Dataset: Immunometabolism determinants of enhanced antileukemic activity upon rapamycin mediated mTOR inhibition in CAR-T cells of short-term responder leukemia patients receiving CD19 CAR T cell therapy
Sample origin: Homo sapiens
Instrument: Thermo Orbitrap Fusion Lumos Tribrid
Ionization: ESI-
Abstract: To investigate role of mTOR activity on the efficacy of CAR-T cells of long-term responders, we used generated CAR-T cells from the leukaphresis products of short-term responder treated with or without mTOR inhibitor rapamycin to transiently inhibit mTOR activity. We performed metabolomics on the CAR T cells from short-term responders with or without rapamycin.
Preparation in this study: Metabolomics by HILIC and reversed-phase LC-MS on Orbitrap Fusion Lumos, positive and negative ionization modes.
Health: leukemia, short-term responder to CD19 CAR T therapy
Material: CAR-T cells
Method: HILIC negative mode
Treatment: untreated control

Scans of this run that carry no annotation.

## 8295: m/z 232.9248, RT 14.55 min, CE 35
large [33-100%]:
59.0136

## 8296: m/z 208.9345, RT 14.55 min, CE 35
large [33-100%]:
68.9955
medium [8-33%]:
112.9852, 78.9588, 59.0135
small [0-8%]:
102.8913, 87.0397, 60.9157

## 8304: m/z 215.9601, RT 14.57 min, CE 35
large [33-100%]:
59.0136
medium [8-33%]:
171.9700, 103.1177, 68.0578

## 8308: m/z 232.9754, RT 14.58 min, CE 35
large [33-100%]:
59.0136
small [0-8%]:
154.9470

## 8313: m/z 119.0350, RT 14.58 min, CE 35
large [33-100%]:
59.0136

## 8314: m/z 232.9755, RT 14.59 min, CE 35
large [33-100%]:
59.0136
small [0-8%]:
87.9825

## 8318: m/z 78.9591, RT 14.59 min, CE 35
large [33-100%]:
78.9588
small [0-8%]:
72.5070, 68.2672, 62.9640, 61.0179, 60.0169, 53.6886, 51.8228, 50.7280, 44.7256

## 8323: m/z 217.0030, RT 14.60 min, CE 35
large [33-100%]:
59.0135
small [0-8%]:
174.9923, 96.9694, 78.9588

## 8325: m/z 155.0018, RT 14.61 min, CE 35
large [33-100%]:
59.0136

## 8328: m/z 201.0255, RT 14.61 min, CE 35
large [33-100%]:
59.0135

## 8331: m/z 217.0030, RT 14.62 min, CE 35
large [33-100%]:
60.0169, 59.0135
small [0-8%]:
175.9958

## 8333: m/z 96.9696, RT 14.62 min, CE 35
large [33-100%]:
78.9588
small [0-8%]:
96.9693

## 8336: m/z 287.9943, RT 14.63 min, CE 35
large [33-100%]:
59.0136
small [0-8%]:
143.9518

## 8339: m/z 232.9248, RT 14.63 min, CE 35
large [33-100%]:
59.0136

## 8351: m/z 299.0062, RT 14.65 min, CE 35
large [33-100%]:
217.0025, 59.0136
medium [8-33%]:
174.9921, 96.9694, 78.9588
small [0-8%]:
89.0208

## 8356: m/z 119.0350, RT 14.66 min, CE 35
large [33-100%]:
59.0136

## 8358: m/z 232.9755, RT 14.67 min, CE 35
large [33-100%]:
59.0136
small [0-8%]:
154.9470

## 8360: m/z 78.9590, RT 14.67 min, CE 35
large [33-100%]:
78.9588
small [0-8%]:
62.9639, 61.0179, 60.0169, 59.0137, 50.7279, 47.7088, 45.9567, 44.0876, 41.2957

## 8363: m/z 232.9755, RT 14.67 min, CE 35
large [33-100%]:
59.0136
small [0-8%]:
87.9825

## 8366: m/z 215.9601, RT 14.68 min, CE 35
large [33-100%]:
59.0136
medium [8-33%]:
201.5893, 171.9697, 149.6063, 125.9404, 111.5068, 72.5622

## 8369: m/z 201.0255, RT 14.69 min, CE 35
large [33-100%]:
59.0136

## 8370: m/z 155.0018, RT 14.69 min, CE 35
large [33-100%]:
59.0136

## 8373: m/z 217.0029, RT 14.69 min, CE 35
large [33-100%]:
59.0136
small [0-8%]:
174.9922, 96.9694, 78.9588

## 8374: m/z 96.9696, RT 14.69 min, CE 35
large [33-100%]:
78.9588
small [0-8%]:
96.9693

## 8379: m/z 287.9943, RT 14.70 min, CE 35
large [33-100%]:
59.0136
small [0-8%]:
143.9516

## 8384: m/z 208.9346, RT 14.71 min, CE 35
large [33-100%]:
68.9955
medium [8-33%]:
112.9852, 78.9588, 59.0136
small [0-8%]:
173.2107, 44.9979

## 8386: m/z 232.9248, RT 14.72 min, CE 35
large [33-100%]:
59.0136
small [0-8%]:
154.9470

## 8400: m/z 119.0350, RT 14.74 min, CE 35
large [33-100%]:
59.0135

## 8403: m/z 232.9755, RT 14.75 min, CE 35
large [33-100%]:
59.0135
small [0-8%]:
154.9470

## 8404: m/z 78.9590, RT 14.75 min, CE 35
large [33-100%]:
78.9588
small [0-8%]:
71.0150, 68.2119, 62.9639, 61.0178, 60.7591, 60.0170, 51.2928, 50.7276, 48.5496

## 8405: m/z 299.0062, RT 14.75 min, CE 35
large [33-100%]:
217.0024, 59.0135
medium [8-33%]:
174.9921, 96.9693, 78.9588

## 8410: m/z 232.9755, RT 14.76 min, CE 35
large [33-100%]:
59.0136
small [0-8%]:
131.9724

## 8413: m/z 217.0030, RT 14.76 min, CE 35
large [33-100%]:
59.0136
small [0-8%]:
174.9923, 96.9694, 78.9588

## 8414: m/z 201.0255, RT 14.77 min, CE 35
large [33-100%]:
59.0136

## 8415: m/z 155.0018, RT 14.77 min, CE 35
large [33-100%]:
59.0136

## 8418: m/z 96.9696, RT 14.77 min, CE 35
large [33-100%]:
78.9588
small [0-8%]:
96.9693

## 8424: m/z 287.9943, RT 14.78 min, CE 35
large [33-100%]:
59.0136

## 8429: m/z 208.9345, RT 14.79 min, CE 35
large [33-100%]:
112.9852, 68.9955, 59.0136
medium [8-33%]:
92.9957, 78.9588
small [0-8%]:
202.0538, 154.9468, 88.9106, 68.0211

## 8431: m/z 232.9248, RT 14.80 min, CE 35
large [33-100%]:
59.0136
small [0-8%]:
154.9470

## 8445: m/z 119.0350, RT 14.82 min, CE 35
large [33-100%]:
59.0136

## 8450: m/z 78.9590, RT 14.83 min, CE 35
large [33-100%]:
78.9588
small [0-8%]:
62.9640, 61.0178, 60.0170, 50.9955, 50.7274, 50.2667, 47.2538, 40.4862, 40.3198

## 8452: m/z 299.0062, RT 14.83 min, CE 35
large [33-100%]:
217.0025, 59.0136
medium [8-33%]:
174.9921, 96.9693, 78.9588

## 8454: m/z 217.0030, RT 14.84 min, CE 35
large [33-100%]:
59.0136
small [0-8%]:
174.9922, 96.9694, 78.9588

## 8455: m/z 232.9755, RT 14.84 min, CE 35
large [33-100%]:
59.0136
small [0-8%]:
154.9470

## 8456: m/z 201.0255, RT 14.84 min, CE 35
large [33-100%]:
59.0136

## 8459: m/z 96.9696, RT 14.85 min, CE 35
large [33-100%]:
78.9588
small [0-8%]:
96.9693

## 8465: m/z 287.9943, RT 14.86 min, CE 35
large [33-100%]:
59.0136

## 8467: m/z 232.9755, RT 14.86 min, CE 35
large [33-100%]:
59.0136

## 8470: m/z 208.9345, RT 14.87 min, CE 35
large [33-100%]:
112.9853, 78.9588, 68.9955, 59.0136
medium [8-33%]:
110.1198
small [0-8%]:
113.9253, 110.9875, 73.0212, 49.0231, 49.0217

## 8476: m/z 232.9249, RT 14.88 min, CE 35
large [33-100%]:
59.0135
small [0-8%]:
154.9470

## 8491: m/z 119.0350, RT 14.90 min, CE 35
large [33-100%]:
59.0136

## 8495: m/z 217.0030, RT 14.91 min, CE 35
large [33-100%]:
59.0135
small [0-8%]:
174.9922, 96.9693, 78.9588

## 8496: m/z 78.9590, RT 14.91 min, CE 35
large [33-100%]:
78.9588
small [0-8%]:
73.0030, 71.6791, 71.1739, 65.1579, 62.9640, 61.0179, 59.0136, 51.1042, 50.7277

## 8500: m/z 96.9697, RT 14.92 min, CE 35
large [33-100%]:
78.9588
small [0-8%]:
96.9693

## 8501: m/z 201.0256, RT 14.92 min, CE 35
large [33-100%]:
59.0135

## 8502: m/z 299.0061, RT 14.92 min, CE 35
large [33-100%]:
217.0025, 59.0136
medium [8-33%]:
174.9921, 96.9693, 78.9588
small [0-8%]:
89.0211

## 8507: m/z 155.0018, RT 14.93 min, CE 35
large [33-100%]:
59.0136

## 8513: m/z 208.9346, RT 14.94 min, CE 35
large [33-100%]:
68.9955
medium [8-33%]:
112.9853, 78.9588, 59.0136
small [0-8%]:
110.0164

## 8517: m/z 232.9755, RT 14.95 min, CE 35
large [33-100%]:
59.0135

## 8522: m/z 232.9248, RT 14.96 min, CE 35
large [33-100%]:
59.0135
small [0-8%]:
154.9470

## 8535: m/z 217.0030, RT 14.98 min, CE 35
large [33-100%]:
59.0135
small [0-8%]:
174.9922, 96.9693, 78.9587

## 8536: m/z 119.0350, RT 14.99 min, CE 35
large [33-100%]:
59.0135

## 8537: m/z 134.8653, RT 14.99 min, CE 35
large [33-100%]:
134.8649
medium [8-33%]:
93.0343, 92.0265, 75.0085
small [0-8%]:
59.0135

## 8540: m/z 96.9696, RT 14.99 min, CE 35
large [33-100%]:
78.9587
small [0-8%]:
96.9693

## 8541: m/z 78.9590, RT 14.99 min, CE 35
large [33-100%]:
78.9588
small [0-8%]:
71.0040, 62.9639, 61.0180, 58.1413, 53.6630, 50.7279, 48.4608, 45.8671, 42.7165

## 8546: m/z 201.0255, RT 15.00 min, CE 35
large [33-100%]:
59.0135
small [0-8%]:
170.8164, 153.1249, 146.0362, 86.9321, 71.9577

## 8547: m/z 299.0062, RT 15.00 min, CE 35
large [33-100%]:
295.2920, 287.1329, 272.8224, 255.0587, 199.0918, 158.8750, 94.8778, 59.0136, 50.0634

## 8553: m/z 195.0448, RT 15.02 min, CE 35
large [33-100%]:
114.0273, 113.0211, 96.9693, 89.0210, 88.0481, 88.0147, 78.9588
medium [8-33%]:
112.0148, 89.0544, 61.0595

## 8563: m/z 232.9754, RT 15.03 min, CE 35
large [33-100%]:
59.0136

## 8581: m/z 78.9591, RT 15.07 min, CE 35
large [33-100%]:
78.9588
small [0-8%]:
73.3243, 70.6327, 64.0064, 63.1702, 62.9639, 52.9171

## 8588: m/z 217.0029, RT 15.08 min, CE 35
large [33-100%]:
96.9693, 78.9588, 59.0136
small [0-8%]:
174.9919

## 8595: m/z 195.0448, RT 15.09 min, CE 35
large [33-100%]:
114.0273, 113.0210, 96.9694, 89.0211, 88.0481, 88.0148, 78.9588
medium [8-33%]:
112.0147, 89.0544, 60.0532

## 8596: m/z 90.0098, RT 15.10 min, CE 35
large [33-100%]:
90.0095, 59.9850
medium [8-33%]:
41.9982
small [0-8%]:
64.0064, 58.0058

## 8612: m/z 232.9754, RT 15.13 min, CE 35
large [33-100%]:
59.0136

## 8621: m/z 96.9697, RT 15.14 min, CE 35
large [33-100%]:
78.9588
small [0-8%]:
96.9693

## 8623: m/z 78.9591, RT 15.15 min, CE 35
large [33-100%]:
78.9588
medium [8-33%]:
64.0064
small [0-8%]:
69.4406, 69.2427, 67.9033, 62.9639, 53.5182, 53.4758, 46.8613, 45.9932

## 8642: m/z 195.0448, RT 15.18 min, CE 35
large [33-100%]:
114.0273, 113.0210, 96.9693, 89.0210, 88.0481, 88.0147, 78.9588
medium [8-33%]:
112.0148, 89.0544, 60.0531

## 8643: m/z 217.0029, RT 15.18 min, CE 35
large [33-100%]:
96.9693, 78.9588, 59.0136
small [0-8%]:
174.9923

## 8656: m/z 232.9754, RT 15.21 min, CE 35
large [33-100%]:
59.0136

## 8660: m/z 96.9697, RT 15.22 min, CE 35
large [33-100%]:
78.9588
small [0-8%]:
96.9693

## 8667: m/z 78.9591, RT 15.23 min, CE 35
large [33-100%]:
78.9588
small [0-8%]:
73.8119, 67.7859, 64.0063, 62.9638, 61.7681, 53.1608, 52.7196, 50.7281, 45.9932

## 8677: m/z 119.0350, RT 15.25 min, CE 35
large [33-100%]:
59.0136

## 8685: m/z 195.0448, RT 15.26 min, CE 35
large [33-100%]:
114.0272, 113.0210, 96.9693, 89.0210, 88.0480, 88.0148, 78.9588
medium [8-33%]:
112.0148, 89.0543, 87.0418

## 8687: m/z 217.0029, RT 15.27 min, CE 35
large [33-100%]:
96.9693, 78.9588, 59.0136
small [0-8%]:
174.9920

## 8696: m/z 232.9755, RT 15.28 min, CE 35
large [33-100%]:
59.0136

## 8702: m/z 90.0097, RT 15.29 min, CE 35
large [33-100%]:
90.0095
medium [8-33%]:
59.9850
small [0-8%]:
72.9928, 64.0065, 62.0035, 58.0058, 41.9982

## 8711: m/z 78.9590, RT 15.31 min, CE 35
large [33-100%]:
78.9588
medium [8-33%]:
64.0064
small [0-8%]:
71.7664, 68.2246, 62.9638, 53.5068, 50.7277, 48.0810, 47.6101, 45.9931

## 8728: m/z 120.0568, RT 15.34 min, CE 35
large [33-100%]:
60.0169, 59.0136

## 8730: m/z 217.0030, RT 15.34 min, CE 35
large [33-100%]:
59.0136
medium [8-33%]:
96.9693, 78.9588
small [0-8%]:
174.9920

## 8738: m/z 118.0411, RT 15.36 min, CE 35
large [33-100%]:
59.0136

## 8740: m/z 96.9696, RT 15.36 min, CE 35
large [33-100%]:
94.9537, 85.1729, 74.5980, 57.1592, 50.7279, 48.2718, 45.2138, 40.6927

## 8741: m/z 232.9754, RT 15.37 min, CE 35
large [33-100%]:
197.8932, 188.1269, 78.0869, 43.9956

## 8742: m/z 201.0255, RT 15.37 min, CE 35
large [33-100%]:
187.1651, 104.1246, 103.1117, 103.1059, 101.9596, 101.0014, 94.9727, 80.0276, 75.0672

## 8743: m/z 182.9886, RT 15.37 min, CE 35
large [33-100%]:
149.6401, 149.6320, 149.6234, 149.6152, 149.6063, 135.8968, 53.6812, 45.9946, 44.3491, 42.8233
